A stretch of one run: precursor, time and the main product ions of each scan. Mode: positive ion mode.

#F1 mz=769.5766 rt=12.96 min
M/Z	Abundance
129.095	15
198.862	18
229.209	15
256.820	16
331.233	17
372.748	21
402.957	16
404.742	20
413.944	15
419.866	18
428.700	23
432.688	25
486.659	19
488.652	31
490.665	21
490.729	17
542.872	18
544.623	38
546.616	34
548.612	36
550.628	29
550.691	18
552.601	22
554.611	18
568.759	16
604.569	28
606.570	100
608.566	84
610.561	64
610.644	16
612.565	22
629.070	17
662.546	47
664.528	35
666.531	29
668.493	19

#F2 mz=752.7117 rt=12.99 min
M/Z	Abundance
120.989	14
140.890	14
163.008	14
181.060	14
196.863	17
223.879	12
247.981	13
254.822	20
256.824	25
258.816	17
314.792	15
358.978	16
370.751	20
372.739	36
374.731	32
376.727	18
390.704	14
428.700	40
429.735	23
430.697	100
431.745	12
432.692	65
434.692	37
465.202	12
482.731	13
483.705	16
484.753	13
486.656	40
487.688	19
488.657	20
489.685	12
490.652	23
521.170	12
544.637	13
583.400	12
738.101	12

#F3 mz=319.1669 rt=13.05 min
M/Z	Abundance
70.086	9
82.941	9
110.080	6
119.083	8
137.103	10
160.085	7
169.076	11
170.049	7
191.068	12
200.078	10
211.105	8
212.101	25
213.114	33
214.106	8
217.117	9
220.085	7
225.109	8
226.083	8
236.109	12
236.182	10
237.110	28
237.137	12
238.106	15
239.115	9
240.116	8
246.097	10
253.075	7
261.112	12
263.090	8
276.129	8
277.143	11
278.139	32
279.148	9
287.132	9
298.061	9
319.167	100

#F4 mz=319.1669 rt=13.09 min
M/Z	Abundance
47.058	7
91.049	9
91.089	7
107.057	14
121.075	8
161.090	7
174.123	9
197.086	8
201.958	10
203.121	7
210.949	9
212.103	23
213.114	55
213.143	7
214.114	11
215.089	11
215.118	9
216.099	9
218.094	7
218.126	6
222.108	9
229.103	9
235.100	12
235.142	9
236.102	7
237.114	15
238.107	13
239.110	10
258.167	6
260.135	6
261.119	7
278.140	20
279.120	9
300.129	8
317.144	8
319.167	100

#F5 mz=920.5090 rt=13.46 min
M/Z	Abundance
125.027	100
187.061	55
208.814	58
305.239	54
309.732	32
432.091	43
462.718	36
497.776	29
514.425	40
576.386	44
594.640	31
598.768	49
616.590	36
624.761	38
628.987	33
629.067	50
639.601	64
675.168	50
685.845	30
699.500	30
700.507	32
701.768	30
706.605	34
708.673	52
733.656	30
734.819	31
768.823	38
772.709	35
777.535	37
781.586	31
783.689	31
803.597	52
844.526	30
848.691	30
912.814	55
917.035	42

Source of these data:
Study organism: Porites
Instrument: maXis
Method: maXis QTOF
Data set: Coral Interface Metabolomics
